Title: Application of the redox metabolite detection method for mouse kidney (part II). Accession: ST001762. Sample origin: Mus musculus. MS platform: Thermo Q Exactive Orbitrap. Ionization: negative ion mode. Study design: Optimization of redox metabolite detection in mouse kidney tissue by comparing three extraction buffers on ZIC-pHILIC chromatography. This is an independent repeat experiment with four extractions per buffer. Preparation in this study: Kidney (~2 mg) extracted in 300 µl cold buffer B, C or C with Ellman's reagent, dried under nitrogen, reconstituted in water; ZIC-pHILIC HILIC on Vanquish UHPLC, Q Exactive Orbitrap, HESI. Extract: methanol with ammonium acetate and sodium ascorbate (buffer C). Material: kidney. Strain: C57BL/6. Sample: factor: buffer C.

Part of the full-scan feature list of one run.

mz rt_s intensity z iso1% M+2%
237.871 775 9.1e4 - - -
231.992 778 2.1e5 - - -
131.083 778 1.4e5 - - -
254.015 778 8.2e4 - - -
116.929 782 6.9e5 - - -
84.009 782 6.7e5 - - -
90.971 782 4.9e5 - - -
122.968 782 3.4e5 - - -
188.020 782 1.4e5 - - -
127.999 784 1.7e5 - - -
224.916 785 1.5e5 - - -
345.215 786 1.5e5 - - -
129.019 791 7.3e5 - - -
90.971 791 5.1e5 - - -
251.016 791 1.1e5 - - -
380.048 791 1.0e5 - - -
145.014 793 3.9e5 - - -
166.054 793 1.5e5 - - -
235.954 793 7.8e4 - - -
293.176 794 3.0e5 1 19 -
115.076 795 4.4e5 - - -
192.920 795 1.2e5 - - -
78.959 795 1.0e5 - - -
127.004 797 2.0e5 - - -
100.986 799 7.5e5 - - -
96.970 799 6.3e5 - - -
147.030 802 6.0e5 - - -
96.978 802 2.1e5 - - -
258.992 802 1.5e5 - - -
90.972 804 4.9e5 - - -
129.019 810 7.0e5 - - -
90.971 810 4.9e5 - - -
154.947 810 3.2e5 - - -
289.020 810 1.1e5 - - -
265.148 812 9.1e4 1 14 -
174.955 817 1.5e5 - - -
140.966 817 9.0e4 - - -
323.146 819 6.8e5 - - -
147.030 819 5.7e5 - - -
345.128 819 1.3e5 1 15 -
135.945 819 8.7e4 - - -
140.978 821 2.2e5 - - -
198.954 821 1.4e5 - - -
485.199 821 8.8e4 - - -
324.150 822 9.3e4 1 13 -
311.169 823 7.9e4 - - -
129.019 826 6.9e5 - - -
232.925 826 2.4e5 - - -
84.009 828 7.4e5 - - -
173.958 828 2.2e5 - - -
347.026 830 1.2e5 1 22 -
74.994 830 9.7e4 - - -
276.932 830 7.8e4 - - -
100.986 837 7.8e5 - - -
122.968 837 4.4e5 - - -
115.076 839 4.7e5 - - -
319.064 842 7.8e4 - - -
100.986 842 8.0e5 - - -
313.186 844 1.4e5 - - -
291.055 844 8.4e4 - - -
185.091 847 1.3e5 - - -
285.038 847 8.3e4 - - -
117.929 848 5.5e5 - - -
129.019 850 5.5e5 - - -
121.030 850 4.3e5 - - -
237.124 850 1.7e5 - - -
91.022 851 5.6e5 - - -
89.024 851 3.9e5 - - -
117.019 851 2.4e5 - - -
114.934 853 3.6e5 - - -
143.916 853 2.2e5 - - -
143.108 854 6.7e5 - - -
258.921 854 1.3e5 - - -
99.926 854 9.5e4 - - -
115.076 859 4.7e5 - - -
306.167 860 7.7e4 - - -
140.978 862 2.5e5 - - -
244.875 862 9.0e4 - - -
90.971 865 5.5e5 - - -
192.911 865 4.1e5 - - -
118.927 865 3.3e5 - - -
316.890 865 2.0e5 - - -
270.889 865 8.1e4 - - -
112.937 866 7.9e4 - - -
138.911 872 1.6e5 - - -
175.025 875 4.4e5 - - -
220.936 875 8.4e4 - - -
287.945 877 8.3e4 - - -
131.083 878 2.8e5 - - -
87.009 880 1.6e5 - - -
90.971 881 5.1e5 - - -
229.062 881 1.0e5 - - -
143.108 883 6.6e5 - - -
195.086 883 5.1e5 1 8 -
273.883 883 3.0e5 - - -
235.079 883 1.9e5 - - -
85.030 883 1.1e5 - - -
114.934 884 5.4e5 - - -
96.977 884 1.9e5 - - -
301.051 884 1.5e5 1 15 -
